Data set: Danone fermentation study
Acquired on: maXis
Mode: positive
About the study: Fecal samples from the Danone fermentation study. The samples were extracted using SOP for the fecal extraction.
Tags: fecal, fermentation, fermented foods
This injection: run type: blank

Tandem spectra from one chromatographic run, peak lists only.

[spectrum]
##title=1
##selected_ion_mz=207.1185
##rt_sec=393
83.0591, 16; 105.0194, 8; 124.0701, 8; 124.0837, 7; 148.0878, 12; 165.1098, 42;
166.0960, 16; 167.0888, 12; 172.9155, 5; 205.1141, 6; 207.1222, 100

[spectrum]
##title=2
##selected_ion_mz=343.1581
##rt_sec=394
105.0313, 19; 162.8025, 2; 162.9919, 2; 163.0741, 100; 164.0761, 13; 172.9435, 2;
184.0716, 3; 241.9894, 3; 243.1433, 2; 328.1759, 2; 341.2288, 5; 341.2678, 16

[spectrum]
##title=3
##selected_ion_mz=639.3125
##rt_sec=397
113.1290, 3; 298.2787, 2; 298.7696, 2; 325.1465, 4; 325.1979, 100; 326.2018, 20;
333.0725, 2; 337.1039, 61; 338.1046, 23; 339.1179, 4; 342.1219, 2; 346.0902, 3;
353.0508, 3; 358.8311, 3; 365.0634, 2; 366.1263, 3; 366.1512, 3; 420.7995, 2;
438.0178, 2; 441.8499, 3; 451.0461, 2; 528.8424, 2; 568.9833, 2; 589.7812, 2;
596.0678, 3; 636.4048, 4

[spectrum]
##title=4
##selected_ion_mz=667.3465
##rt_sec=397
154.9601, 6; 268.2574, 7; 269.1337, 5; 306.8601, 9; 321.2385, 6; 325.1724, 5;
325.1991, 33; 326.1939, 10; 337.1106, 17; 338.9997, 9; 339.1004, 8; 342.3134, 6;
350.8943, 6; 356.2769, 7; 365.1376, 100; 366.1361, 37; 367.1400, 6; 371.1650, 6;
398.2710, 7; 422.0939, 8; 447.1022, 7; 463.1424, 7; 466.8832, 6; 469.1733, 5;
473.1390, 12; 494.4783, 6; 495.0562, 6; 551.2347, 6; 569.0457, 7; 571.0085, 6;
571.1010, 6; 589.0276, 10; 631.0263, 7; 663.4644, 7; 664.4568, 15; 665.4697, 14

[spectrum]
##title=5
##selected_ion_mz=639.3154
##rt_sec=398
99.9873, 7; 132.9717, 7; 193.0547, 6; 197.9972, 6; 208.9890, 5; 231.0517, 6;
231.9564, 6; 274.1842, 6; 283.2594, 5; 318.8546, 7; 321.2161, 9; 325.1977, 79;
326.2025, 18; 327.8505, 7; 337.1075, 100; 338.1089, 22; 339.1078, 6; 341.1664, 7;
365.1370, 19; 372.8125, 6; 373.0785, 6; 404.8133, 8; 442.7960, 7; 444.8402, 6;
459.2870, 7; 498.5114, 11; 500.9013, 8; 533.1107, 7; 543.0960, 5; 586.9935, 5;
595.2050, 5; 596.1667, 7; 637.5504, 7

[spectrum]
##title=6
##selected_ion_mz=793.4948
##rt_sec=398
169.1037, 9; 226.9467, 6; 236.9787, 7; 256.1268, 5; 329.0107, 5; 342.8603, 5;
343.9480, 4; 365.1396, 4; 374.8625, 5; 394.8571, 4; 418.1662, 4; 420.8133, 6;
429.4052, 9; 479.0828, 4; 480.2177, 5; 484.7614, 6; 488.2675, 4; 493.2867, 5;
497.0843, 8; 505.3288, 4; 530.7698, 5; 552.5333, 4; 557.2329, 7; 659.1091, 4;
690.2726, 4; 693.6821, 5; 695.5932, 4; 706.8930, 5; 733.0744, 6; 743.5337, 4;
747.4826, 19; 748.4763, 7; 793.4918, 100

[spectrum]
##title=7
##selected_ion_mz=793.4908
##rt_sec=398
83.0503, 5; 117.0865, 5; 145.0752, 5; 163.0388, 5; 183.1211, 6; 184.0744, 5;
219.0358, 5; 235.0117, 7; 241.0965, 7; 282.2788, 5; 337.0971, 7; 338.0893, 6;
382.0595, 5; 383.0049, 5; 407.1296, 6; 411.0216, 5; 446.2440, 6; 469.0537, 6;
479.3280, 6; 487.2213, 5; 513.0536, 5; 515.3204, 5; 522.7554, 7; 536.3679, 5;
548.3197, 5; 744.0244, 8; 747.4661, 11; 747.5031, 13; 748.4819, 11; 749.4778, 6;
789.5554, 10; 790.4365, 5; 790.5508, 10; 791.1641, 6; 791.7397, 5; 793.4955, 100

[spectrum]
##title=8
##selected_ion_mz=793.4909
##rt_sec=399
121.1075, 3; 176.1346, 4; 184.0577, 4; 191.1076, 4; 201.1114, 3; 233.1879, 3;
333.1065, 4; 336.8755, 3; 337.1036, 3; 365.1331, 3; 373.0347, 4; 374.9891, 3;
419.0463, 4; 432.8038, 3; 451.0455, 8; 477.0203, 3; 479.0888, 3; 479.1485, 3;
500.7968, 3; 502.8209, 3; 504.2337, 3; 571.0177, 3; 594.9626, 4; 605.2617, 3;
644.7628, 3; 701.5298, 3; 702.4840, 3; 722.9404, 3; 747.4973, 16; 748.4799, 3;
748.5016, 3; 770.9481, 5; 789.5576, 7; 790.5162, 5; 791.4814, 3; 793.4950, 100

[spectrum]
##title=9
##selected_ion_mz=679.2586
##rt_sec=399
119.0887, 2; 164.9284, 3; 262.9002, 3; 286.1436, 2; 337.1053, 42; 338.1135, 11;
356.7345, 2; 363.2604, 4; 363.3149, 3; 365.1361, 100; 366.1375, 16; 367.1379, 3;
454.9836, 3; 677.4076, 4

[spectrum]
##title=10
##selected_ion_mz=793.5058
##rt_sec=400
184.0628, 38; 221.1341, 45; 233.1724, 71; 248.0868, 43; 266.8789, 31; 282.0379, 46;
285.1342, 31; 285.8372, 37; 300.8614, 51; 337.1083, 34; 356.8187, 32; 361.8018, 35;
363.2458, 35; 365.1424, 42; 367.1330, 31; 376.8618, 32; 382.8125, 32; 411.0543, 32;
414.7944, 32; 422.8413, 49; 451.0176, 38; 474.0698, 38; 475.1682, 35; 497.9456, 29;
511.2579, 29; 689.4545, 80; 692.5507, 34; 747.4913, 100; 748.4780, 63; 748.5190, 32;
749.0046, 37; 750.4206, 31; 773.0143, 34; 777.3399, 42; 789.5297, 77; 790.5859, 49

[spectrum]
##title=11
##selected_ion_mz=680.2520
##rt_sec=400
139.0690, 2; 140.0397, 2; 142.9460, 2; 253.1730, 3; 258.1120, 2; 263.2393, 2;
284.9008, 3; 285.2574, 3; 311.3151, 2; 318.9347, 3; 336.0702, 3; 337.1037, 57;
337.8170, 3; 338.1083, 8; 339.1078, 3; 341.1884, 2; 363.2549, 3; 364.1285, 2;
364.8489, 2; 365.0274, 3; 365.1376, 100; 366.1402, 24; 366.2447, 2; 367.1425, 6;
374.2249, 2; 383.8852, 2; 388.9831, 2; 412.7612, 3; 414.8738, 2; 451.0468, 3;
461.8924, 2; 488.2569, 2; 549.1196, 3; 554.3547, 3; 629.9995, 3; 677.4037, 6

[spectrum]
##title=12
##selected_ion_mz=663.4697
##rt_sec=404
85.0995, 4; 99.0781, 5; 133.0856, 3; 204.0758, 4; 268.9568, 5; 289.1575, 3;
318.8980, 4; 336.8794, 4; 337.0970, 4; 355.0727, 3; 365.1438, 5; 368.0432, 5;
369.3577, 3; 377.2404, 4; 396.1266, 3; 419.2637, 3; 451.0629, 5; 464.3813, 3;
464.7721, 4; 466.9668, 3; 467.9690, 3; 481.2691, 3; 494.5131, 3; 503.1815, 4;
526.9413, 3; 560.2629, 4; 563.1733, 3; 567.1105, 3; 596.9905, 5; 620.9596, 3;
622.8078, 4; 623.0689, 3; 633.1858, 3; 639.9404, 3; 660.5153, 6; 663.4664, 100

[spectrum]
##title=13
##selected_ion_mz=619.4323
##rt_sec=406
95.0836, 4; 124.0319, 4; 128.0298, 5; 142.9506, 6; 145.9413, 6; 172.9110, 3;
204.0227, 3; 226.9797, 5; 227.7521, 6; 244.9365, 5; 273.1888, 3; 275.0305, 4;
291.2215, 5; 292.9193, 5; 317.9178, 4; 329.9663, 5; 337.1175, 4; 338.1048, 4;
355.2799, 3; 393.9865, 6; 413.0224, 4; 424.7825, 4; 428.9433, 6; 437.2301, 3;
444.6725, 6; 470.7182, 4; 513.9287, 5; 521.4360, 4; 526.8490, 3; 600.7714, 4;
612.7072, 5; 617.4818, 8; 619.4405, 100

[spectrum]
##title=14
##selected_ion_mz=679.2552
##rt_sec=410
148.1828, 3; 172.8158, 2; 302.7582, 4; 337.1076, 49; 338.1088, 18; 365.0662, 2;
365.1358, 100; 366.1415, 19; 439.2088, 2; 464.1383, 3; 480.0961, 3; 501.0634, 2;
677.4323, 5

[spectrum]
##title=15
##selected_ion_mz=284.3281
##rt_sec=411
95.0842, 9; 101.0218, 7; 105.0372, 14; 125.0930, 9; 164.1060, 11; 175.0067, 5;
177.9765, 8; 181.1001, 9; 185.1507, 8; 225.1695, 11; 242.2471, 32; 243.2504, 9;
247.0736, 9; 267.2625, 7; 279.9024, 6; 284.3317, 100

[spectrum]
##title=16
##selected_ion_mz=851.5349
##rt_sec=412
88.0485, 5; 175.1324, 5; 189.0213, 6; 198.1736, 5; 241.1013, 5; 241.1921, 5;
276.9667, 5; 337.1097, 11; 346.8472, 6; 366.8481, 5; 381.2459, 5; 395.2575, 6;
421.1829, 5; 449.9660, 5; 457.0632, 7; 465.8685, 6; 481.2698, 5; 504.9131, 5;
508.2429, 5; 516.2650, 5; 589.3192, 5; 589.4797, 5; 644.0092, 6; 657.6443, 5;
675.9830, 10; 696.4664, 6; 747.4824, 8; 750.5339, 7; 756.6341, 5; 805.5287, 11;
806.5398, 6; 808.0080, 10; 847.3623, 5; 847.5920, 6; 849.1237, 5; 851.5357, 100

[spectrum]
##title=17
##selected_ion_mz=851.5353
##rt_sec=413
87.0437, 10; 88.0460, 6; 153.0016, 6; 157.0269, 5; 197.1550, 4; 203.1313, 7;
262.9143, 5; 337.0969, 13; 337.1324, 5; 339.1644, 4; 342.7571, 4; 354.9350, 4;
355.2405, 5; 370.7643, 4; 431.9608, 4; 450.2372, 5; 508.2556, 5; 534.9583, 5;
537.0564, 6; 552.7507, 5; 558.9841, 4; 588.3105, 4; 714.7825, 4; 719.4515, 7;
747.5054, 8; 754.4890, 4; 761.5223, 5; 805.5333, 17; 806.5367, 4; 807.9933, 10;
846.5792, 5; 847.5290, 8; 847.5775, 7; 848.5787, 13; 849.5276, 5; 851.5336, 100

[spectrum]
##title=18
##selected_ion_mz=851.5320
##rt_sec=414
80.9525, 5; 108.0666, 7; 139.0246, 5; 168.0687, 8; 195.1396, 6; 245.9308, 5;
265.9124, 7; 268.9789, 4; 270.8933, 5; 297.9386, 6; 306.8705, 8; 372.9760, 6;
437.0949, 4; 457.0081, 4; 531.3156, 5; 559.1289, 5; 589.4796, 5; 697.0742, 5;
717.3617, 4; 748.4913, 5; 749.1694, 5; 757.2588, 6; 775.7118, 4; 805.4542, 6;
805.5047, 19; 806.5413, 18; 807.9883, 9; 808.0248, 6; 847.5862, 9; 848.6030, 5;
851.5279, 100

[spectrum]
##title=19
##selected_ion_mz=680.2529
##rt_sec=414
271.2725, 2; 337.1057, 49; 338.1076, 10; 365.1358, 100; 366.1328, 13; 367.1486, 2;
544.7613, 2; 677.4093, 4

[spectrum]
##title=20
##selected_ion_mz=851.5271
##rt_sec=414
117.0908, 7; 142.9447, 10; 168.0716, 9; 226.1263, 7; 296.8876, 6; 304.8312, 8;
351.0365, 10; 359.9612, 7; 387.3419, 8; 410.7580, 7; 410.8568, 9; 413.0886, 6;
448.2802, 9; 458.7871, 6; 463.1952, 9; 471.9597, 7; 489.1995, 7; 494.2986, 6;
519.3104, 6; 549.4015, 6; 552.2706, 7; 558.9955, 7; 563.9491, 7; 588.5320, 9;
595.1273, 7; 697.5629, 8; 749.3583, 9; 790.0424, 7; 805.5416, 11; 806.5381, 13;
807.9911, 9; 810.9239, 7; 818.3080, 7; 832.5205, 7; 847.5815, 8; 851.5259, 100

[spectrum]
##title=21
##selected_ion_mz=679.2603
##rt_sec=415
157.9149, 2; 337.0555, 3; 337.1042, 49; 338.1089, 13; 342.0347, 2; 365.0669, 2;
365.1361, 100; 365.2474, 2; 366.0913, 4; 366.1410, 16; 367.1378, 3; 403.3272, 2;
631.4252, 2; 644.0612, 2; 677.4070, 3; 677.4717, 3

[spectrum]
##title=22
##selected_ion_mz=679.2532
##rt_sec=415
233.0993, 4; 337.1037, 66; 338.1017, 8; 365.1348, 100; 366.1399, 20; 429.2204, 2;
677.4174, 3

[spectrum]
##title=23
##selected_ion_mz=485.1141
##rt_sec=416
117.0938, 8; 142.9522, 9; 218.9195, 10; 223.0646, 5; 224.0670, 5; 225.0368, 18;
225.0635, 7; 226.0504, 11; 227.0323, 9; 228.0353, 11; 228.1567, 12; 249.0443, 6;
251.9809, 10; 283.0544, 9; 286.0257, 6; 300.8515, 7; 325.7460, 8; 335.0645, 11;
362.8352, 6; 365.1268, 15; 431.2568, 6; 446.9541, 7; 482.5566, 10; 485.1138, 100

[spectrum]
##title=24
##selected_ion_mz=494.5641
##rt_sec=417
89.0590, 5; 118.9234, 6; 133.0848, 7; 136.9321, 6; 249.9223, 8; 265.1404, 9;
296.8443, 7; 312.9614, 6; 339.1123, 7; 341.0293, 8; 367.8198, 8; 377.1803, 5;
380.8129, 5; 394.7607, 6; 398.8275, 5; 406.8116, 8; 413.3174, 10; 414.3163, 8;
421.8227, 6; 451.0214, 5; 469.0651, 6; 472.1562, 5; 492.3790, 5; 492.5437, 7;
494.5666, 100

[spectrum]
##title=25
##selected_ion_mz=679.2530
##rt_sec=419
98.9865, 2; 131.0339, 2; 166.9245, 3; 264.1816, 4; 326.0975, 2; 335.9617, 3;
337.1058, 54; 337.1587, 3; 338.1092, 9; 364.9412, 2; 365.1339, 100; 366.1381, 21;
367.1407, 4; 382.8832, 4; 495.2332, 2; 498.4351, 2; 631.4093, 2; 677.4073, 2

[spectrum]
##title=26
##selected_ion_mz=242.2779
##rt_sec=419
85.1014, 98; 142.9461, 100; 183.0291, 51; 212.1051, 82

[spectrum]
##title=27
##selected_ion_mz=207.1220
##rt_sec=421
105.0329, 4; 124.0826, 17; 148.0827, 11; 149.0708, 5; 149.0937, 4; 165.1125, 49;
166.0818, 7; 166.1058, 10; 196.9977, 4; 207.1235, 100

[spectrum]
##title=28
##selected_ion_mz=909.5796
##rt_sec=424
259.1129, 9; 337.1112, 7; 350.8333, 10; 365.0461, 10; 365.1312, 11; 368.8075, 6;
382.7899, 6; 391.0965, 8; 415.1615, 7; 438.7816, 8; 444.7707, 5; 480.8245, 7;
522.9708, 7; 530.8462, 5; 555.0781, 10; 563.8543, 7; 634.1850, 7; 662.8748, 6;
725.5768, 6; 761.8781, 5; 805.5658, 11; 806.5067, 6; 821.0269, 6; 822.5198, 5;
862.0820, 5; 863.5630, 6; 864.5734, 19; 865.0303, 7; 865.5656, 6; 904.2270, 6;
904.6155, 5; 905.4302, 8; 906.0772, 8; 906.6262, 14; 906.9424, 5; 909.5750, 100

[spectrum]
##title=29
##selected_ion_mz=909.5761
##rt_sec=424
87.0425, 9; 141.0866, 5; 160.0646, 5; 226.1251, 4; 273.1294, 4; 284.8806, 3;
299.1971, 3; 355.0184, 3; 365.0379, 3; 392.0481, 3; 428.7841, 3; 432.7367, 3;
454.9173, 3; 469.7597, 3; 475.0500, 3; 500.9679, 3; 510.2685, 5; 519.2639, 3;
521.2668, 3; 522.9230, 4; 536.5398, 4; 587.9954, 4; 680.6215, 4; 718.9926, 3;
759.8719, 4; 805.4409, 3; 826.6744, 3; 863.5746, 9; 864.5802, 8; 870.0344, 3;
870.7692, 3; 891.6290, 3; 905.6285, 8; 906.6228, 5; 907.0585, 3; 909.5737, 100

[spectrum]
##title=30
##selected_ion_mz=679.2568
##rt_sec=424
187.8625, 2; 262.9111, 3; 337.1049, 59; 338.1052, 7; 338.1222, 7; 339.1111, 4;
364.1882, 3; 365.1355, 100; 366.1386, 27; 492.1635, 3; 579.0637, 2; 677.4080, 6;
677.4814, 36

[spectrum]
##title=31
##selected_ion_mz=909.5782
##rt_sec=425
87.0426, 3; 226.1194, 2; 257.1466, 3; 262.9053, 4; 282.8504, 3; 288.8696, 4;
294.8038, 3; 311.2978, 3; 330.2013, 3; 334.2149, 4; 365.0979, 5; 487.9006, 3;
496.8773, 2; 512.7117, 3; 515.3190, 3; 520.0681, 2; 527.0317, 4; 532.3138, 3;
588.8865, 3; 628.0304, 3; 631.4883, 3; 712.5783, 3; 751.9108, 2; 805.5184, 3;
805.5617, 2; 807.5089, 3; 863.5443, 4; 863.5821, 5; 864.5837, 7; 865.6003, 4;
869.8752, 3; 878.3813, 3; 906.5591, 3; 906.6105, 8; 907.3825, 3; 909.5776, 100

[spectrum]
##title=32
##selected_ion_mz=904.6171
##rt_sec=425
87.0421, 82; 117.9562, 12; 203.1294, 16; 215.0092, 12; 221.1201, 19; 227.1639, 12;
240.9432, 15; 244.2439, 16; 257.0185, 12; 257.9348, 12; 271.1679, 18; 281.1786, 20;
291.2050, 12; 296.8441, 12; 323.0422, 21; 337.1149, 20; 340.9439, 13; 391.8263, 13;
408.8121, 16; 469.2996, 13; 498.3224, 12; 511.3375, 13; 587.2657, 12; 587.5598, 18;
592.9838, 15; 676.6787, 14; 684.6962, 16; 805.5218, 12; 806.5236, 18; 817.4951, 23;
822.5093, 12; 863.5599, 27; 864.5780, 21; 871.9773, 15; 879.1822, 13; 904.6169, 100

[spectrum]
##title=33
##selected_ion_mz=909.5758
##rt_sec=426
87.0410, 24; 183.0655, 3; 198.0887, 4; 203.1279, 5; 204.0875, 4; 222.8707, 3;
255.1516, 5; 271.0601, 3; 285.1273, 4; 287.0990, 3; 306.8600, 3; 315.2948, 5;
337.1124, 7; 365.1345, 7; 372.1731, 7; 399.2525, 6; 401.2152, 3; 402.8504, 3;
497.3168, 3; 517.1066, 3; 522.7428, 3; 605.3896, 3; 744.5477, 3; 811.4074, 3;
833.3664, 3; 863.5519, 6; 864.1599, 5; 864.5773, 12; 865.5386, 3; 903.1696, 3;
905.4725, 3; 905.6395, 11; 906.6377, 7; 907.5931, 3; 909.5751, 100

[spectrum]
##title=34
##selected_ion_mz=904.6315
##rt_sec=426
87.0423, 100; 142.9465, 24; 149.1298, 9; 216.9295, 14; 226.1293, 11; 243.1665, 10;
261.1831, 11; 262.9026, 8; 305.0092, 13; 313.0200, 9; 318.8222, 11; 337.1042, 11;
355.2221, 9; 359.2300, 11; 361.0569, 10; 411.3442, 9; 413.3017, 15; 422.2701, 13;
428.8085, 9; 507.0404, 10; 512.2293, 10; 544.9411, 11; 633.6921, 9; 663.7078, 14;
772.8427, 9; 806.5360, 15; 808.5200, 11; 863.4769, 9; 863.5767, 37; 863.6343, 9;
864.5508, 15; 865.5044, 9; 892.0209, 11; 901.2029, 11; 901.6829, 9; 904.6221, 45

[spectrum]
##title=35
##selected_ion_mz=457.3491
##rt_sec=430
121.0972, 4; 140.0697, 7; 142.9467, 10; 164.9295, 4; 193.0853, 5; 262.9079, 10;
305.2527, 7; 306.0012, 4; 332.0137, 4; 337.1007, 6; 358.9040, 4; 372.8174, 3;
385.3266, 3; 402.2643, 4; 455.2248, 6; 457.3501, 100

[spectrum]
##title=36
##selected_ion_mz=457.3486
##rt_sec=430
81.0300, 5; 121.1011, 6; 145.1072, 6; 237.0925, 4; 258.2129, 5; 266.8854, 4;
270.2490, 6; 275.1599, 4; 285.2415, 5; 337.1068, 29; 346.8850, 3; 368.8172, 3;
394.8924, 3; 414.2688, 5; 446.3488, 3; 457.3482, 100

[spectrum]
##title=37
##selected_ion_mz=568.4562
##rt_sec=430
93.9420, 7; 109.0913, 9; 123.1154, 7; 149.0548, 8; 166.9351, 7; 175.1317, 7;
202.0257, 8; 224.0956, 6; 228.1983, 7; 234.1810, 7; 251.0335, 6; 270.9850, 5;
278.8710, 5; 282.8829, 9; 311.3005, 17; 312.3260, 6; 327.3399, 7; 337.0869, 5;
340.9922, 6; 368.3474, 53; 369.3568, 18; 395.3803, 6; 463.3406, 9; 472.0461, 12;
489.0812, 5; 491.1905, 9; 527.1579, 9; 542.7523, 6; 548.3708, 5; 549.6133, 7;
566.3963, 11; 568.4605, 100

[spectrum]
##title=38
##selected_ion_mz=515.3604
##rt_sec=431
140.8943, 14; 170.0182, 17; 214.1230, 19; 235.9141, 18; 251.0455, 23; 252.0508, 25;
274.2659, 17; 287.1293, 27; 308.1124, 35; 313.2954, 20; 337.1022, 15; 338.1112, 15;
344.7914, 22; 363.1137, 18; 363.1773, 100; 364.1738, 36; 420.2426, 18; 427.3936, 16;
454.9268, 16; 475.2606, 19; 475.2995, 66; 476.2972, 41; 512.4700, 14; 512.5165, 20

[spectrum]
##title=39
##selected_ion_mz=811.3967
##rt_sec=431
105.0310, 5; 219.9103, 7; 223.0894, 7; 233.1766, 8; 240.8952, 6; 296.0521, 5;
307.1144, 4; 318.8468, 8; 333.0742, 6; 336.2571, 5; 337.1013, 100; 338.1078, 15;
338.1754, 6; 353.1834, 6; 375.1393, 5; 385.1373, 5; 441.2250, 5; 449.2516, 5;
451.9443, 6; 476.0170, 5; 476.3016, 8; 497.2834, 11; 514.8050, 6; 517.0402, 5;
519.0477, 5; 519.2564, 10; 533.7054, 5; 549.5254, 6; 552.2782, 4; 552.5286, 10;
553.5427, 13; 554.5314, 6; 556.1795, 5; 556.4803, 5; 617.2354, 5; 793.0160, 5

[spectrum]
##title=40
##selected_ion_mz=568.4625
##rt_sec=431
116.9828, 7; 131.0669, 4; 158.9669, 3; 186.1252, 5; 203.1788, 4; 210.9773, 4;
215.1314, 7; 227.1647, 4; 233.1797, 17; 234.8880, 5; 251.0439, 3; 271.1408, 8;
311.2892, 26; 318.9492, 4; 328.3214, 4; 330.3387, 3; 337.1105, 7; 339.1065, 5;
363.1638, 11; 366.1345, 3; 368.3517, 25; 370.3650, 4; 394.3578, 3; 411.3724, 3;
469.0296, 5; 469.3876, 4; 471.0425, 5; 475.1948, 3; 475.2885, 6; 523.3776, 4;
537.9829, 7; 566.3802, 6; 566.6476, 7; 568.4589, 100
